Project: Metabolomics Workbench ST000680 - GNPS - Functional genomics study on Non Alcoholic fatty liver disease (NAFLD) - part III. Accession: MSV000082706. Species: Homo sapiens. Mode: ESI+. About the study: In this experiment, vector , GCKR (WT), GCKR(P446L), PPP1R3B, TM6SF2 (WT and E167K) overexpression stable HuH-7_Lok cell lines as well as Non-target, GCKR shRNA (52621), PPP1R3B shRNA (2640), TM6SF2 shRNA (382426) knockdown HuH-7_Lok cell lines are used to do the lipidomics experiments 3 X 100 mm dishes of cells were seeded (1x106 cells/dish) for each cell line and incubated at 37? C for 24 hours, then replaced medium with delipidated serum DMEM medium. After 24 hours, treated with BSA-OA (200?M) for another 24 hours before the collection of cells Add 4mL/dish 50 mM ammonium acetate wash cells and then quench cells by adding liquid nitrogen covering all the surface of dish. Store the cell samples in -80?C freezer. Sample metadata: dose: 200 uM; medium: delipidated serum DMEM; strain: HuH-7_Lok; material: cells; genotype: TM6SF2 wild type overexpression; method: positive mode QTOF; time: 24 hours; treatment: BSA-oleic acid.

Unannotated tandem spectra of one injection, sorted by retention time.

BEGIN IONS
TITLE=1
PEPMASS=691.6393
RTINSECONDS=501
299.2726 3
317.2841 5
318.2867 5
339.2894 22
340.2930 22
391.3213 13
392.3239 18
656.5673 100
674.5786 48
END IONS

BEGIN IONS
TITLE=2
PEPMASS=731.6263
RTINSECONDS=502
59.0636 12
184.0713 15
185.0781 3
342.3186 2
382.3131 1
590.5787 2
590.5975 2
630.6174 9
671.5399 3
731.6192 100
END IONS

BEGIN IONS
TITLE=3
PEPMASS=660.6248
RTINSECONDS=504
262.2518 7
276.2674 22
294.2760 4
612.6051 3
624.6060 11
642.6151 100
660.6176 56
END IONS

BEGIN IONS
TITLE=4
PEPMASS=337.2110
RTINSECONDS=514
59.0634 100
337.2088 73
END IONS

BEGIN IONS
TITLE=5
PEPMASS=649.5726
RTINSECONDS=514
262.2531 22
263.2564 17
264.2674 5
265.2712 4
280.2627 3
613.6091 13
631.6188 100
END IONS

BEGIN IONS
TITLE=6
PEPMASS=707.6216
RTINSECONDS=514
59.0637 33
381.2990 20
382.3050 21
407.3163 32
408.3170 36
409.3329 37
410.3312 59
602.5223 100
644.6418 11
690.5792 25
END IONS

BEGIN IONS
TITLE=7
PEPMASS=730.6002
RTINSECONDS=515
184.0739 8
339.2896 9
407.3105 7
409.3287 4
431.3584 5
672.6423 4
695.6038 5
713.5822 6
713.6141 10
730.6035 100
END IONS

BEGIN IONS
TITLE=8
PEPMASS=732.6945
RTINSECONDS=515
59.0638 7
184.0735 57
423.3448 2
478.3294 2
631.5997 2
656.6417 4
697.5983 3
715.6207 3
732.6936 100
END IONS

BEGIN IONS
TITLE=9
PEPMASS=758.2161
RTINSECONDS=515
184.0747 9
207.0352 2
221.0822 2
281.0506 14
341.0194 7
355.0702 4
415.0396 3
429.0898 6
503.1075 11
758.2183 100
END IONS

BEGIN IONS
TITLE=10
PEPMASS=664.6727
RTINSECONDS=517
279.2870 15
289.2527 19
341.3048 100
363.2885 23
496.2639 18
552.3302 19
608.3929 24
629.5482 44
646.6389 83
647.5585 20
END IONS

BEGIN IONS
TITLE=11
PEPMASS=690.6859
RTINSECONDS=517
315.2658 11
339.2902 12
341.3044 63
367.3185 24
389.3016 10
391.3180 11
549.4876 8
575.5101 10
655.5618 100
673.5748 54
END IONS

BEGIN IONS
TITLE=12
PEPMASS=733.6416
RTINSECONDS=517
59.0628 10
184.0724 27
185.0730 5
592.6067 2
632.6326 17
657.6352 2
697.5681 3
698.5971 4
716.5762 3
733.6387 100
END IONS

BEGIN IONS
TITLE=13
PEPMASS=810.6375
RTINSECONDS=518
184.0721 40
363.2861 45
448.3554 38
493.4238 28
521.4544 100
547.4711 36
549.4859 30
669.6165 27
775.6757 35
793.6876 35
END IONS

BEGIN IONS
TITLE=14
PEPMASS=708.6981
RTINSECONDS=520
59.0625 8
409.3249 3
410.3345 5
411.3344 3
495.2672 3
551.3265 3
603.5226 5
607.3845 4
663.4448 5
708.6882 100
END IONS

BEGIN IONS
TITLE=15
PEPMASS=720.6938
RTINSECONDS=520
59.0625 6
339.2877 4
340.2914 7
341.2978 3
420.3491 5
421.3538 4
579.5358 3
685.6058 12
703.6107 14
720.6877 100
END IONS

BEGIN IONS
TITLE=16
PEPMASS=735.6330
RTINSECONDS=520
59.0631 15
88.1131 30
184.0722 37
185.0756 8
618.6141 19
630.6154 24
636.6382 6
648.6277 8
675.5085 10
735.6387 100
END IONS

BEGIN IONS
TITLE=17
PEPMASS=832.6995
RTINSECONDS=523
533.4184 6
535.4322 6
547.4712 10
549.4847 10
561.4487 13
563.4651 11
573.4843 6
575.5067 11
797.6508 25
832.7009 100
END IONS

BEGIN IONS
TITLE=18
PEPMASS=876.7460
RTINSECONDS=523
59.0646 1
575.4968 2
576.5001 1
577.5171 11
603.5317 6
735.6283 4
789.6154 1
817.5820 1
833.6154 2
876.7457 100
END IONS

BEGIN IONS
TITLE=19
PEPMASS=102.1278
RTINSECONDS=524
57.0737 2
58.0687 4
60.0480 60
60.0846 29
74.0978 4
102.1292 100
END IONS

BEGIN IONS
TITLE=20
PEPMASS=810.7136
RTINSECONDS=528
184.0723 13
493.4229 16
519.4340 13
521.4527 94
523.4723 22
547.4714 21
549.4842 45
775.6771 22
793.6844 23
810.7076 100
END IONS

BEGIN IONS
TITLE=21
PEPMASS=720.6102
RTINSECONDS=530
395.3163 2
396.3520 3
409.3217 3
421.3289 6
423.3466 12
601.5174 7
605.5468 3
685.6066 14
703.6082 12
720.6151 100
END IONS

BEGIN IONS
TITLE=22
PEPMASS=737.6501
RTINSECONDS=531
59.0636 9
88.1129 100
264.2680 10
431.3154 12
455.3176 11
632.6316 77
650.6454 42
702.5936 11
720.5497 9
737.6551 86
END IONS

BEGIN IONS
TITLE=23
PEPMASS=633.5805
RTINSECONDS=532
252.2677 9
253.2712 5
264.2682 100
265.2721 78
282.2793 16
283.2818 12
293.3023 3
603.6225 11
615.6237 49
631.6111 4
END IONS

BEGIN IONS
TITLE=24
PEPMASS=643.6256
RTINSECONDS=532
313.2716 3
341.3044 8
342.3072 9
369.3385 4
370.3397 5
608.5675 100
END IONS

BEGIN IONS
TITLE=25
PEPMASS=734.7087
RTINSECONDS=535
59.0633 8
184.0727 24
435.3494 10
437.3651 11
463.3781 17
491.4099 11
519.4359 7
547.4744 12
633.6338 6
734.7036 100
END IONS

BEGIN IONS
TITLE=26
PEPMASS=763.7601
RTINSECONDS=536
59.0629 16
88.1130 23
101.1098 6
184.0744 18
447.3296 8
578.5222 7
658.6404 14
676.6634 13
685.5629 6
763.7614 100
END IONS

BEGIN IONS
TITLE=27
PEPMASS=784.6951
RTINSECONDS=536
184.0736 57
313.2758 13
493.4250 18
495.4452 5
523.4715 47
551.5018 100
699.5706 6
724.5508 4
767.6651 12
784.6844 75
END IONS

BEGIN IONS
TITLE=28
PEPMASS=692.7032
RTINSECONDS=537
301.1392 20
302.1412 14
341.3059 11
369.3337 15
413.2643 50
414.2681 71
577.5082 16
657.5767 33
675.5782 11
692.6954 100
END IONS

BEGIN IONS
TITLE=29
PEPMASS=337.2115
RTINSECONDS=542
59.0635 100
279.0901 4
337.2130 66
END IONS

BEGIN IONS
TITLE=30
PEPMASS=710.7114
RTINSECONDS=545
59.0636 7
410.3650 4
411.3472 20
439.3746 28
465.3922 22
467.4019 12
493.4234 66
521.4515 23
675.6082 42
710.7031 100
END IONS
